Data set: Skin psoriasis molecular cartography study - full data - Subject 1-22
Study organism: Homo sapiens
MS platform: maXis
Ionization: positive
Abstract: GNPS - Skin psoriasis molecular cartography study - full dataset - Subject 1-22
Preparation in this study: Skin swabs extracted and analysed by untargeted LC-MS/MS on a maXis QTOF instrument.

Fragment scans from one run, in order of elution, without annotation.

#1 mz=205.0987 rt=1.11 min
- Major: 123.0765,141.1232,142.0884,146.0576,159.0924,171.1087,188.0708,205.0996
- Moderate: 150.9743

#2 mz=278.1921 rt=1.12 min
- Major: 115.0856,233.1330,234.9578,262.9282,278.1928
- Moderate: 105.0725,110.9373,123.0764,190.0779,231.0313,231.0826,232.1022,261.1390

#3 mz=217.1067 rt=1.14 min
- Major: 89.0590,95.0841,107.0687,155.0686,181.8988,183.1013,194.9405,199.0588,217.1038
- Moderate: 83.0860,144.0786,182.0892,198.0196,199.1149

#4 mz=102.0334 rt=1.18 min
- Major: 79.0165,88.0199,100.0298

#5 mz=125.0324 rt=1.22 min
- Major: 102.0321,107.0852

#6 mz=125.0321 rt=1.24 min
- Major: 97.0266

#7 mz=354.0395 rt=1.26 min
- Major: 138.0020,159.1275,161.0542,182.0437,183.0241,195.0516,198.0728,203.1268,233.0815,265.8795,267.0510,271.0388,294.8900,311.0470

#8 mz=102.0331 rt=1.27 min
- Major: 79.0200,79.5174,85.0271,88.0208,99.5312
- Moderate: 88.4765

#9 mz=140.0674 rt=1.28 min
- Major: 84.9546,95.0454,102.9720,120.9789,126.0361,136.9951
- Moderate: 99.0521,123.0787

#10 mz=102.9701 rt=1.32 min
- Major: 79.0165,88.0246,97.0325,100.0308

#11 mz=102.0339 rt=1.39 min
- Major: 79.0182,88.0228,88.5251,90.5246,99.5321
- Moderate: 97.0266

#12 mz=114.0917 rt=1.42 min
- Major: 114.0918

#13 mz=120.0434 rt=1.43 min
- Major: 84.9605
- Moderate: 88.1757,88.2373

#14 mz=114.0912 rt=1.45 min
- Major: 114.0908
- Moderate: 97.0618

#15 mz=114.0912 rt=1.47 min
- Major: 114.0913
- Moderate: 100.0298

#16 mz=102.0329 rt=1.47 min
- Major: 88.0226,100.0318
- Moderate: 90.0560

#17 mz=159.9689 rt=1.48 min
- Major: 106.9617,125.9869,126.9616,131.9739,133.0633,159.9695

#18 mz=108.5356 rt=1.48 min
- Major: 98.5120
- Moderate: 87.0042,98.0160,98.3962,98.7930,100.1889

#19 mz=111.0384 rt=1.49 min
- Major: 87.0058,96.0110,100.0119

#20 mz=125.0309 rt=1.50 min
- Major: 83.0498,97.0618,106.9925,107.0666,107.0830,125.0348

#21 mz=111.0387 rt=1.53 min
- Major: 88.0227,90.9487,96.0129,99.0115,100.0358

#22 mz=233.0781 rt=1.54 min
- Major: 97.0638,130.0423,173.0794,192.9500,205.0181,215.1192,217.1018,217.1387,220.0219,233.0806
- Moderate: 195.9272,208.7610

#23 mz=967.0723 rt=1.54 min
- Major: 565.9429,599.0596,677.9706,725.7560,738.1422,747.0916,771.3953,790.9919,921.9967,923.0322
- Moderate: 560.1644,573.2922,783.6068,922.1540

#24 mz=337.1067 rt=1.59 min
- Major: 93.1152,151.0989,205.0210,219.1618,337.1086
- Moderate: 204.0231,217.0831,223.1291,223.8156,271.0062,280.0174,301.9989,311.1075,319.2707

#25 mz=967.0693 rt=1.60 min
- Major: 268.9321,433.9467,678.9421,731.9819,890.9706,922.0146,923.3681
- Moderate: 478.9533,594.9409,663.1073,722.8458,918.9816,924.0327,941.7563

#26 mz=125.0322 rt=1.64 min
- Major: 89.9656,125.0338

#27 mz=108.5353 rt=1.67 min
- Major: 87.0030,90.9468,96.0110
- Moderate: 105.8892

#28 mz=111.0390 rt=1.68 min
- Major: 74.9751,96.0149,99.0125,109.0359
- Moderate: 84.9776

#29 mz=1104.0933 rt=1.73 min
- Major: 180.0642,183.0348,183.0979,185.0799,358.0930,624.8714,891.6703,949.0477,1029.9238
- Moderate: 181.0847,185.1007,792.3005,923.0292,969.9471

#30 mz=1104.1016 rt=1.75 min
- Major: 171.1009,181.0875,183.0975,184.1018,635.8422,650.8173,847.3695
- Moderate: 100.0438,582.7411,674.8560,717.0955,925.3141,935.3735,959.3895

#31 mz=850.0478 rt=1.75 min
- Major: 223.0845,308.9792,316.9447,319.9430,344.9110,349.9727,458.9194,523.9343,546.0872,583.9799,651.0354,675.9927,808.0027,850.0485

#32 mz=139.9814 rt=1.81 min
- Major: 84.9596,102.9658,116.9721,123.0830,139.9819

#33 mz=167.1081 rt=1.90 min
- Major: 121.0340,121.9740,123.1162,124.0488,131.9627,144.0000,149.9599

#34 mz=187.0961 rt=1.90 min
- Major: 93.0692,97.0658,119.9734,152.0461,155.9711,167.0556,171.1113,175.0342,181.9982
- Moderate: 169.0761

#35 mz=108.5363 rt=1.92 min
- Major: 98.5115
- Moderate: 99.5275

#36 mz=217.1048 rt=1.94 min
- Major: 145.0037,157.1003,165.8911,183.1059,183.1398,189.1062,201.1157,217.1081
- Moderate: 120.0758,131.9673,154.8954,181.1169

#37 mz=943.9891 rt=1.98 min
- Major: 943.9971
- Moderate: 269.1635,360.1160,428.0324,461.0424,501.1759,542.9927,604.8782,686.2494,703.5161,727.9640,744.9846,883.7810,899.8455

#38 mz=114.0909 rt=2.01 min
- Major: 114.0921
- Moderate: 97.0619

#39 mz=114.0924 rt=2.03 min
- Major: 114.0909
- Moderate: 99.9524

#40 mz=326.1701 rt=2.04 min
- Major: 115.0772,130.0559,143.9069,167.0684,183.0940,236.0775,249.2531,264.9921,280.1668,281.1762,292.2401,307.1509,311.1180,326.1738

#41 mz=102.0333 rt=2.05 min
- Major: 88.0220,97.0286
- Moderate: 79.0147,84.9575,85.0308,86.9869,100.0359

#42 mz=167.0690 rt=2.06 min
- Major: 84.9575,95.0531,107.0461,126.9551,131.0736,142.9689,144.9606,149.9404,151.0978,165.0267,167.0719

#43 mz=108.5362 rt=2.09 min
- Major: 98.0163,98.5141
- Moderate: 87.0036

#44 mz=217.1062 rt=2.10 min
- Major: 133.9270,144.0858,153.0921,154.0652,159.9913,164.0297,165.0880,173.1535,181.0913,183.1025,217.1033
- Moderate: 99.0798,155.1132,201.1229

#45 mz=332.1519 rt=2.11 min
- Major: 149.0598
- Moderate: 105.0338,111.0777,137.0612,146.1093,159.0748,197.1283,198.1120,205.0722,297.0651,298.0939,306.1169,313.0917

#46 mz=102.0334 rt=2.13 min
- Major: 88.0251,90.5284

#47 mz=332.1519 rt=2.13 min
- Major: 105.0338,109.0609,127.1119,137.0604,141.0523,149.0582,159.0974,223.0607,223.0933,233.0420,245.0776,313.9893,314.1161,318.7415

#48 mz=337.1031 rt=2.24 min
- Major: 191.1071,337.1075
- Moderate: 149.1333,179.0707,204.0231,243.1023,243.1302,243.1736,249.1056,277.2201,284.0503,326.1665

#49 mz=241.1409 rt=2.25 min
- Major: 98.9532,99.0521,125.1316,129.0625,137.0951,149.0944,161.0946,165.0522,180.1417,181.0473,195.1183,210.1910,223.2181,225.0365

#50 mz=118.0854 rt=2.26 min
- Major: 118.0862
- Moderate: 113.9624

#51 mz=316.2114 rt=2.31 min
- Major: 102.0905,149.0571,316.2133
- Moderate: 115.0409,123.1131,132.0289,133.0589,133.0841,151.1111,161.0593,178.0612,203.0334,297.1543,297.3120

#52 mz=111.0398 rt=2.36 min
- Major: 88.0222,99.0136,109.0359
- Moderate: 87.0035

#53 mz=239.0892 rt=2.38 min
- Major: 239.0918
- Moderate: 100.0796,135.9545,161.0946,163.0763,205.1063,223.0458
- Minor: 225.9559

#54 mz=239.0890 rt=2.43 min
- Major: 239.0891
- Moderate: 95.0473,143.1115,144.0834,163.0759,175.0972,192.0481,195.1238,200.0389,207.0755,221.0817,221.1438,223.1141,228.1006

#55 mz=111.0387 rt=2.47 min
- Major: 88.0264,98.9788,99.0124
- Moderate: 87.0035

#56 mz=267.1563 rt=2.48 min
- Major: 99.1153,133.0977,151.0719,157.0852,161.0970,183.0885,185.0844,204.0712,209.1143,231.1209,250.1167,267.1581
- Moderate: 123.0852,139.1087

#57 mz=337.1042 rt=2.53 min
- Major: 164.1238,169.0811,169.1017,209.1201,218.0975,233.0813,283.1529,296.1063,319.2703,337.1041
- Moderate: 148.0572,182.0892,291.0889,300.3047

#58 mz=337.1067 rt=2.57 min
- Major: 115.0067,133.0932,205.0978,250.0791,263.0249,267.0931,337.1096
- Moderate: 199.0925,271.0977,287.9365,293.1038,299.1485,300.9805,317.1711

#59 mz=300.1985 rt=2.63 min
- Major: 129.0512,147.0430,166.0600,189.1252,193.1365,202.1060,202.1334,203.0757,205.0493,247.1327,267.0866,267.1548,284.1842,300.2003

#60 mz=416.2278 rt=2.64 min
- Major: 216.1253,401.1628,416.2283
- Moderate: 86.0992,104.0257,123.1184,135.0914,159.0682,204.1225,217.1241,264.0932,285.1268,383.2117,414.2076

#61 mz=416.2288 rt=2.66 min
- Major: 113.0601,123.1174,145.0538,193.0660,202.1041,242.1300,247.0703,387.0505,416.2270
- Moderate: 132.1088,187.1130,205.0947,243.0837,263.0636

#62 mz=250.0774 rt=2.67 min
- Major: 113.0601,143.1103,153.0527,157.0865,161.0895,163.0940,168.1286,185.1197,195.0599,199.0640,203.0842,207.0698,231.0887,233.1057

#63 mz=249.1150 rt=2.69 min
- Major: 111.0820,121.1005,129.0511,129.0895,131.0884,151.1134,155.0834,157.0847,167.1110,174.0806,193.0631,203.0501,231.0765,231.1242

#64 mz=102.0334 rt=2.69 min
- Major: 79.0182,88.0264,97.0031,97.0363

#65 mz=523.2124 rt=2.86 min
- Major: 169.0431,238.0806,307.1129,308.1206
- Moderate: 105.0745,219.1071,220.0691,227.0689,267.7173,299.1278,309.1713,507.4955,520.3323,521.3434

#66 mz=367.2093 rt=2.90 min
- Major: 243.0590,327.1475,367.2052
- Moderate: 120.0148,148.0453,181.1196,225.0724,236.1412,256.0371,299.0833,347.1817,349.1526,351.2048,365.1870

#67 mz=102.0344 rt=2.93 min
- Major: 79.0182,84.9611,88.0220,97.0302
- Moderate: 99.8569

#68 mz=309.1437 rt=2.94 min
- Major: 309.1451
- Moderate: 99.0460,112.0161,119.0843,121.1038,139.0515,139.0736,152.1047,169.0423,169.0888,171.0747,263.1021,305.1227,307.1525

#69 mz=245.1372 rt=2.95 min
- Major: 91.0530,98.9135,125.1005,143.1066,173.1559,189.1183,192.1086,209.1143,209.1545,211.1359,223.0943,226.1530,227.1251,235.0887

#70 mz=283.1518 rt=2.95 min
- Major: 99.0579,113.0600,123.0438,153.0501,181.0531,181.0926,221.0225,225.1198,231.1097,247.0139,251.1332,265.1392,273.0912,283.1497

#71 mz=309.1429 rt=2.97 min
- Major: 309.1443
- Moderate: 109.1065,121.0623,139.0493,169.0464,183.1047,184.0312,193.0439,204.9327,222.0731,273.1870,279.0999,307.1068,307.1538

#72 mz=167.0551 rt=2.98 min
- Major: 149.0457,150.0458,167.0568
- Moderate: 109.0629,123.0389,133.0863,136.0426,151.0255,151.0426,151.0969
- Minor: 149.9476

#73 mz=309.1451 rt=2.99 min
- Major: 309.1431
- Moderate: 99.0423,133.0588,137.0951,139.0529,140.0451,182.0491,201.0553,211.0797,222.0968,235.1682,263.1378,285.0630,291.1471

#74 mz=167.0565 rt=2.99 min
- Major: 87.0425,109.0629,126.9483,149.0456,151.0237,151.0959,167.0551
- Moderate: 124.0864,130.9620,131.0712,133.0175,135.0336,151.0475,161.9991

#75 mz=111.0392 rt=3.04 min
- Major: 87.0035,88.0245,96.0090,97.0304,97.0442,99.0124,105.0052,106.0344

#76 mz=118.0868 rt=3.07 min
- Major: 118.0851
- Moderate: 117.1533,117.9633
- Minor: 118.1080

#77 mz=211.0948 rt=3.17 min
- Major: 149.0603,211.0943
- Moderate: 106.0366,135.1192,151.0965,153.0897,167.0724,178.0560,182.0867,183.0161,187.0941,193.1659,195.1201

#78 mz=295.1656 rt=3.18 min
- Major: 93.0290,111.0777,121.0418,128.0820,133.0672,137.0626,139.0644,161.0686,181.0822,191.1127,237.0897,237.1785,248.1528,277.1596

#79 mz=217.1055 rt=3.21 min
- Major: 129.0525,139.0761,151.0720,155.0700,155.1133,165.0855,169.1407,173.0837,199.1431,217.1070
- Moderate: 181.0447,182.0840,183.0967,198.0449

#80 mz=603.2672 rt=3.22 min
- Major: 227.0604,245.0680,263.0786,415.1602,416.1705
- Moderate: 163.0815,181.0489,229.9238,275.0597,281.0977,289.0949,386.6793,413.1524,415.2603

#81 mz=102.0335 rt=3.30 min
- Major: 79.0201,88.0219,100.0319
- Minor: 97.9669

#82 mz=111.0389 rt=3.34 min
- Major: 87.0054,88.0208,97.0277,99.0105
- Moderate: 98.8523

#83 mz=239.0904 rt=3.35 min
- Major: 105.0297,113.0960,121.1039,133.0840,159.1174,161.9890,163.0788,196.1387,221.1941,222.1501,223.0488,228.0826,229.0383,239.0871

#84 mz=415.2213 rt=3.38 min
- Major: 233.0772
- Moderate: 138.0651,149.0968,197.0725,205.1290,209.1145,234.0905,259.1327,275.9868,303.2368,344.0881,382.1850,413.2713,415.2196

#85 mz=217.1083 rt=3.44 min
- Major: 89.0590,109.0650,127.0737,129.0534,156.0952,173.0828,183.0697,189.1088,201.1088,217.1066
- Moderate: 104.9258,174.0912,198.1483

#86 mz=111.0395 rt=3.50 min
- Major: 86.0918,87.0031,96.0169,98.9591,99.0154
- Moderate: 79.0165,92.1032,100.9167

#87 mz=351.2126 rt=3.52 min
- Major: 351.2141
- Moderate: 107.0666,123.0764,189.0951,195.1098,200.1514,235.0929,236.1018,237.0987,251.1270,271.1598,334.2145,344.2097,349.1659

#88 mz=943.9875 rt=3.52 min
- Major: 299.0900,327.1724,331.1107,351.1822,383.1765,470.1273,549.1618,553.1194,596.9738,655.1703,674.2979,713.2440,897.2471,943.9903

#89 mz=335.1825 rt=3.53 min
- Major: 112.0393,166.0728,211.0796,335.1834
- Moderate: 150.0605,237.1783,239.0864,259.1190,277.1372,286.2018,290.1299,325.1009,333.1650,333.2122

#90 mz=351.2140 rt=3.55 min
- Major: 99.0461,141.0876,177.1286,193.1253,200.9960,203.1691,209.1546,217.0302,222.2270,265.1440,289.1349,293.1427,336.1871,351.2115

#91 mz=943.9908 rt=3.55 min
- Major: 137.0554,181.0502,214.9791,269.2122,279.1363,339.1277,427.1936,456.9876,524.0475,726.9342,731.2284,760.2326,821.2773,943.9871
